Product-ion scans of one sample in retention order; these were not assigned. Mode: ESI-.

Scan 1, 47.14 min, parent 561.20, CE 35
353.25 6
360.02 22
429.18 18
431.12 20
465.29 36
471.93 34
474.76 7
492.96 7
504.93 14
506.87 5
514.77 93
517.52 50
523.99 15
525.47 49
537.60 42
538.75 14
542.40 34
543.27 100
544.22 24
545.76 58

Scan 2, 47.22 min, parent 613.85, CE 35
336.91 6
378.36 13
439.20 10
444.95 6
447.18 15
468.07 14
516.70 39
518.06 17
523.10 42
526.01 24
526.72 18
541.86 11
544.93 13
545.87 23
549.86 4
551.47 44
560.19 11
567.15 39
567.95 13
569.39 23
573.13 13
578.11 18
578.93 11
583.83 15
589.71 20
590.40 26
595.30 100
596.23 47
597.09 37

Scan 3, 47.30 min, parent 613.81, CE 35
247.04 18
278.85 13
334.04 6
365.25 12
397.04 26
405.32 20
414.02 8
439.21 5
532.06 25
540.15 21
556.00 19
565.31 8
567.06 46
568.32 30
570.07 5
570.81 14
577.18 15
578.21 18
591.38 19
595.01 100
596.14 28
596.91 8

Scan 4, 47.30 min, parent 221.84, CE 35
81.12 3
123.80 3
124.75 3
149.07 2
174.92 2
177.02 14
178.22 13
185.04 5
192.77 3
200.86 8
203.07 100
203.96 85
204.98 2
205.94 8

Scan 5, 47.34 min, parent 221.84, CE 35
79.81 3
94.98 3
109.94 6
111.11 2
141.15 3
177.08 10
177.99 13
186.08 11
203.08 100
203.93 52
207.14 6
221.88 11

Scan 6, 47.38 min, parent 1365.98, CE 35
1105.93 100
1275.04 49

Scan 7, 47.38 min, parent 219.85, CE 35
175.12 4
201.10 100
202.08 21

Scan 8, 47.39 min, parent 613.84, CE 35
367.26 36
415.59 12
427.32 5
455.07 41
457.90 22
464.21 22
482.46 6
517.85 17
523.10 7
524.97 12
526.67 7
567.09 96
568.03 50
569.60 6
572.08 8
577.02 14
577.81 7
582.99 28
588.85 7
590.68 5
591.64 18
594.82 22
595.78 100
596.44 10
604.99 35
612.00 12

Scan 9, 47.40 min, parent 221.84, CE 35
96.89 6
123.11 6
165.26 4
175.25 3
176.14 7
177.13 26
178.04 7
187.04 5
191.71 3
201.18 5
202.98 100
203.87 91
205.20 8
206.06 7

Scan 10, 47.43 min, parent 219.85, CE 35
175.15 3
201.08 100
202.00 21
203.10 3

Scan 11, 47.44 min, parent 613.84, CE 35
315.08 20
339.22 13
399.81 16
410.77 10
440.20 36
467.47 34
485.50 17
499.77 30
537.04 10
540.17 22
542.26 37
543.22 28
544.79 29
566.98 18
567.70 53
568.78 67
571.22 27
577.22 30
578.16 50
586.98 32
595.56 100
596.20 90
597.30 21
604.70 74
605.50 48
613.56 8

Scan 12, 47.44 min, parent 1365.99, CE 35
1106.29 100

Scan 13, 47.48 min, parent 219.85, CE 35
172.93 2
175.11 4
185.04 3
201.08 100
202.01 26
203.05 4

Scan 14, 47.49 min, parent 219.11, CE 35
174.96 5
201.06 100
201.84 9
203.05 2

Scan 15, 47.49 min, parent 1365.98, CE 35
464.03 100

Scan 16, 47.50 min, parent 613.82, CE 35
384.19 10
413.20 8
467.05 29
500.30 13
503.11 9
525.14 7
529.14 8
553.37 14
559.32 11
567.93 83
568.81 10
570.22 21
576.13 9
578.31 100
581.25 56
590.85 56
591.48 77
595.40 73
596.11 84
597.00 44
598.98 8
604.11 51

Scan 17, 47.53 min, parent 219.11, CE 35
175.05 3
201.08 100
201.95 8

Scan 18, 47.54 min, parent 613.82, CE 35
439.36 100
467.40 27
478.99 37
488.83 83
517.73 20
525.87 93
555.32 71
557.24 26
567.23 99
568.00 99
569.71 29
577.07 45
595.14 83
595.85 67
598.76 20
613.81 26

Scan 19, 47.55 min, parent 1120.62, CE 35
1030.39 100
1098.52 70

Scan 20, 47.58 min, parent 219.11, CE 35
175.11 3
201.05 100
201.91 5

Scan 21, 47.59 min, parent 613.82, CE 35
253.22 11
368.28 13
457.81 51
494.05 33
501.14 41
507.28 24
521.96 64
530.91 21
532.83 30
541.99 24
545.01 25
551.04 16
558.91 36
566.74 13
567.86 100
569.78 8
574.28 27
574.97 23
575.65 18
578.32 13
584.10 36
592.04 19
594.73 32
595.43 71
613.45 31

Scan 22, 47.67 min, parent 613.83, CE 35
256.89 48
283.12 51
292.02 15
343.16 19
355.17 29
356.36 14
449.04 31
515.96 46
517.79 32
522.90 28
524.94 25
526.21 16
545.21 10
559.00 12
566.95 45
567.95 93
570.08 100
570.92 31
582.06 41
590.10 34
593.65 19
595.22 87
596.03 20
596.63 30
597.36 33

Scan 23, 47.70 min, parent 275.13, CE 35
188.80 2
195.06 3
213.25 4
223.30 2
228.87 3
231.03 6
239.14 34
241.14 4
257.24 100

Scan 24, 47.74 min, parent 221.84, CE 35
124.91 4
150.09 3
163.33 12
175.00 4
176.87 6
178.92 2
182.89 8
187.02 3
190.02 3
191.12 4
193.09 3
203.14 67
203.92 100
204.95 4
221.89 8

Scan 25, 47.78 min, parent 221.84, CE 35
81.06 4
135.08 4
150.13 7
175.14 4
177.98 7
179.00 8
184.69 2
203.17 100
203.96 70
204.65 4
205.36 4
221.91 9

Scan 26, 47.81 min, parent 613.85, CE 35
235.10 23
255.14 15
336.91 9
443.39 21
488.28 54
524.04 14
525.43 7
539.24 12
545.16 15
551.20 32
555.92 11
567.02 14
568.22 69
569.45 71
570.22 9
576.87 33
587.99 21
593.15 19
594.99 50
595.96 100
596.92 52

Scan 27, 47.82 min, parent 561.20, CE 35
175.19 12
344.19 7
347.14 13
351.09 4
355.35 10
357.19 6
371.00 9
375.30 12
390.01 9
402.93 16
410.95 15
415.22 3
425.44 14
429.26 7
441.21 11
457.10 5
458.15 14
461.29 18
472.60 5
475.12 23
476.89 9
481.22 6
486.16 10
489.46 21
492.88 10
497.73 7
499.39 32
502.83 8
515.29 86
516.48 27
527.33 13
532.69 4
538.23 28
542.93 100
543.82 9
560.80 17

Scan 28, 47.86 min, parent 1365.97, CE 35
856.58 38
1305.23 100

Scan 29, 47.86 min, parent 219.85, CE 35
174.96 5
201.07 100
201.95 26
203.05 3

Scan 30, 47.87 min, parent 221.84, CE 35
135.95 10
148.82 5
175.82 3
176.95 4
177.73 2
184.64 2
185.80 2
203.19 100
203.89 51
204.91 3

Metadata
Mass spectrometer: LTQ-FT (Thermo Fisher Scientific)
Run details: blank injection
Title: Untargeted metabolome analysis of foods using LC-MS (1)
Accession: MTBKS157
